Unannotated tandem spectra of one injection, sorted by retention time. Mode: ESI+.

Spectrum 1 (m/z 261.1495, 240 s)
Mass | Relative
---: | ---:
98.9756 | 1.00
99.9783 | 0.23
116.9854 | 0.08
140.0003 | 0.32
140.9613 | 0.10
141.0038 | 0.22
158.9960 | 0.13
159.0322 | 0.16
159.9982 | 0.05
160.0330 | 0.14
178.0462 | 0.05
200.0574 | 0.07
218.1870 | 0.10
243.1382 | 0.05

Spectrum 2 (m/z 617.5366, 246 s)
Mass | Relative
---: | ---:
88.1124 | 0.10
213.1143 | 0.01
319.1955 | 0.02
319.2250 | 0.02
321.2405 | 0.01
337.2056 | 0.02
337.2348 | 0.01
339.2496 | 0.01
454.3682 | 0.01
530.4335 | 0.03
541.9055 | 0.01
557.4113 | 0.03
557.4608 | 0.01
575.2349 | 0.01
582.4401 | 0.01
599.4342 | 0.02
599.4599 | 0.01
599.5031 | 0.02
615.5723 | 0.01
617.5369 | 1.00

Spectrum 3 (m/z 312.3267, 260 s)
Mass | Relative
---: | ---:
57.0709 | 0.01
74.0978 | 0.01
91.0547 | 0.14
116.1045 | 0.01
149.0223 | 0.19
183.1012 | 0.01
205.0853 | 0.05
210.9277 | 0.01
295.1891 | 0.02
295.2079 | 0.01
312.3257 | 1.00

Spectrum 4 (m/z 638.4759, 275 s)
Mass | Relative
---: | ---:
301.1404 | 0.87
360.3366 | 0.07
453.1232 | 0.12
509.1808 | 0.43
534.2823 | 0.15
552.1510 | 0.07
578.7877 | 0.04
581.1074 | 0.16
582.1044 | 0.33
582.2227 | 0.08
582.2493 | 0.04
583.1094 | 0.18
597.4108 | 0.11
621.3077 | 1.00
638.4786 | 0.47

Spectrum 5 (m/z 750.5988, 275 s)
Mass | Relative
---: | ---:
184.0746 | 0.07
413.2661 | 1.00
690.3255 | 0.06
750.6071 | 0.24

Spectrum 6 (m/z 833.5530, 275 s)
Mass | Relative
---: | ---:
163.1118 | 0.17
179.1069 | 0.10
217.1573 | 0.20
219.1724 | 0.36
235.1715 | 0.07
486.2207 | 0.23
491.4726 | 0.07
498.2199 | 0.31
509.4842 | 0.07
562.3259 | 0.28
564.3369 | 0.14
592.2621 | 1.00
648.3301 | 0.91
686.3672 | 0.16
704.3698 | 0.08
704.3901 | 0.44
742.4399 | 0.47
774.5136 | 0.08
774.5706 | 0.12
798.5293 | 0.34
815.5681 | 0.66
816.5197 | 0.19

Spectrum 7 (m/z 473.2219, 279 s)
Mass | Relative
---: | ---:
147.0201 | 0.10
147.1154 | 0.05
249.0663 | 0.15
305.0331 | 0.05
305.1282 | 0.24
361.0980 | 0.08
361.1922 | 0.63
413.2648 | 0.06
417.1583 | 1.00
417.2538 | 0.41
473.2208 | 0.43

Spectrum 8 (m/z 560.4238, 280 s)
Mass | Relative
---: | ---:
88.1123 | 0.39
361.1909 | 0.03
397.2957 | 0.03
473.3112 | 0.02
516.4461 | 0.02
560.4224 | 1.00

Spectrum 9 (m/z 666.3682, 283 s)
Mass | Relative
---: | ---:
509.1845 | 0.11
565.2465 | 0.08
621.3102 | 1.00
666.3678 | 0.97

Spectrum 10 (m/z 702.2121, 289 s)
Mass | Relative
---: | ---:
184.0723 | 0.11
223.0629 | 0.11
266.9992 | 0.06
281.0499 | 0.12
297.0819 | 0.08
341.0171 | 0.18
355.0695 | 0.44
371.1008 | 0.46
429.0882 | 0.30
445.1199 | 0.33
643.2922 | 0.17
644.2952 | 1.00
667.1734 | 0.08
702.2123 | 0.71

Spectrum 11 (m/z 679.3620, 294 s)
Mass | Relative
---: | ---:
59.0618 | 0.10
567.3165 | 0.01
592.4627 | 0.01
619.0546 | 0.01
619.2864 | 0.01
623.3896 | 0.01
679.3615 | 1.00

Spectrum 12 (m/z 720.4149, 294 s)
Mass | Relative
---: | ---:
100.1123 | 0.09
184.0721 | 1.00
185.0756 | 0.17
465.3439 | 0.20
466.3487 | 0.27
579.5470 | 0.05
702.5615 | 0.10
720.4140 | 0.97

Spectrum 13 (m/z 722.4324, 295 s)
Mass | Relative
---: | ---:
102.1277 | 0.19
124.9958 | 0.01
184.0728 | 0.05
282.2789 | 0.04
467.3500 | 0.02
468.3482 | 0.03
499.4629 | 0.01
509.1802 | 0.01
538.4522 | 0.02
539.4600 | 0.11
621.3156 | 0.08
662.4525 | 0.05
663.4535 | 0.18
692.3501 | 0.01
705.4863 | 0.08
722.4285 | 1.00

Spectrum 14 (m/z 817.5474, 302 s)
Mass | Relative
---: | ---:
163.1115 | 0.06
179.1061 | 0.01
219.1737 | 0.31
470.2284 | 0.03
526.2922 | 0.02
576.2702 | 0.10
632.3332 | 0.18
688.3962 | 0.18
744.4596 | 0.03
800.5286 | 0.02
817.5475 | 1.00

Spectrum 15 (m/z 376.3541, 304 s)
Mass | Relative
---: | ---:
88.1134 | 0.05
98.9813 | 0.03
256.9654 | 0.75
274.9751 | 0.19
292.9809 | 0.07
298.8920 | 0.03
316.9062 | 0.04
335.0287 | 0.04
341.3044 | 0.11
358.2416 | 0.05
376.3545 | 1.00

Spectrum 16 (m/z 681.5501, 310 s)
Mass | Relative
---: | ---:
184.0736 | 0.04
468.4773 | 0.02
474.4677 | 0.02
498.4872 | 0.18
622.4788 | 0.33
681.5536 | 1.00

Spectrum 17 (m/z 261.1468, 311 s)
Mass | Relative
---: | ---:
98.9752 | 1.00
99.9800 | 0.18
140.0008 | 0.21
141.0050 | 0.39
158.9993 | 0.22
160.0342 | 0.19
177.0420 | 0.10
201.0225 | 0.04

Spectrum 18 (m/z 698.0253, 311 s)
Mass | Relative
---: | ---:
514.4588 | 0.20
515.4627 | 0.54
638.4526 | 0.23
639.4556 | 1.00

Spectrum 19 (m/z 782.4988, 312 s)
Mass | Relative
---: | ---:
184.0729 | 0.19
514.4605 | 0.15
599.5034 | 0.05
638.4496 | 0.31
697.5262 | 1.00
700.5432 | 0.05
723.4808 | 0.09
782.5061 | 0.93

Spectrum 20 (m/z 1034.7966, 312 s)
Mass | Relative
---: | ---:
638.4523 | 0.18
639.4543 | 0.04
697.5269 | 1.00
698.5332 | 0.19
856.5781 | 0.08
1034.7997 | 0.31

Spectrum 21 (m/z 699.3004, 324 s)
Mass | Relative
---: | ---:
146.9815 | 0.04
184.0720 | 0.05
494.4965 | 0.05
516.4729 | 0.50
640.4655 | 1.00

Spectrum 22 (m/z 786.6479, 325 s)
Mass | Relative
---: | ---:
86.0971 | 0.07
184.0724 | 0.22
198.0883 | 0.03
350.1706 | 0.02
568.3384 | 0.01
642.4218 | 0.01
701.4932 | 0.01
715.5731 | 0.04
723.5424 | 0.02
727.4358 | 0.01
728.5256 | 0.01
786.6468 | 1.00

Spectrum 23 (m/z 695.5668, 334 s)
Mass | Relative
---: | ---:
482.4916 | 0.02
488.4825 | 0.02
512.5008 | 0.17
636.4920 | 0.32
695.5671 | 1.00

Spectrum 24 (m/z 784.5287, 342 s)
Mass | Relative
---: | ---:
184.0722 | 0.75
185.0748 | 0.06
219.1741 | 1.00
593.4580 | 0.23
601.4830 | 0.49
717.4458 | 0.10
725.4786 | 0.40
728.4611 | 0.06

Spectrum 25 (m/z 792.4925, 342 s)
Mass | Relative
---: | ---:
162.9539 | 0.02
184.0723 | 0.21
219.1749 | 0.01
339.2887 | 0.06
409.1770 | 0.02
431.2205 | 0.02
490.2907 | 0.11
609.4311 | 0.03
609.4506 | 0.02
609.5301 | 0.01
733.4196 | 0.21
752.5226 | 0.01
753.5257 | 0.02
789.9665 | 0.05
792.4981 | 1.00

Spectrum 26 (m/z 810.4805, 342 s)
Mass | Relative
---: | ---:
184.0724 | 0.10
547.4725 | 0.03
569.4545 | 0.06
625.5261 | 0.02
627.4960 | 0.04
693.4497 | 0.11
752.5212 | 0.47
810.4813 | 1.00

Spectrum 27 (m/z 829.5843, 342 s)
Mass | Relative
---: | ---:
184.0734 | 0.08
219.1735 | 0.03
548.4779 | 0.01
646.4848 | 0.02
769.4910 | 0.02
770.4804 | 0.02
822.4840 | 0.01
826.9384 | 0.01
826.9865 | 0.01
829.5839 | 1.00

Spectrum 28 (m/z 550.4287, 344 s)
Mass | Relative
---: | ---:
88.1136 | 0.01
264.2726 | 0.03
339.2966 | 0.01
378.4108 | 0.17
396.4149 | 0.15
476.3945 | 0.04
532.4050 | 0.09
532.4963 | 0.09
550.4233 | 1.00

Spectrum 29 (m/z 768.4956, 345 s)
Mass | Relative
---: | ---:
162.9544 | 0.03
184.0729 | 0.09
547.4720 | 0.01
585.4287 | 0.02
585.5018 | 0.01
709.4188 | 0.21
768.4934 | 1.00

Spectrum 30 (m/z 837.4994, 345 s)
Mass | Relative
---: | ---:
569.4517 | 0.07
577.5158 | 0.11
693.4470 | 0.14
752.5217 | 0.60
778.5673 | 0.07
779.5357 | 0.14
837.4961 | 1.00

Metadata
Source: Homo sapiens
Preparation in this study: Serum lipid extraction.
Run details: method: LC-QTOF positive mode; clinical group: benign multiple sclerosis; material: serum
Data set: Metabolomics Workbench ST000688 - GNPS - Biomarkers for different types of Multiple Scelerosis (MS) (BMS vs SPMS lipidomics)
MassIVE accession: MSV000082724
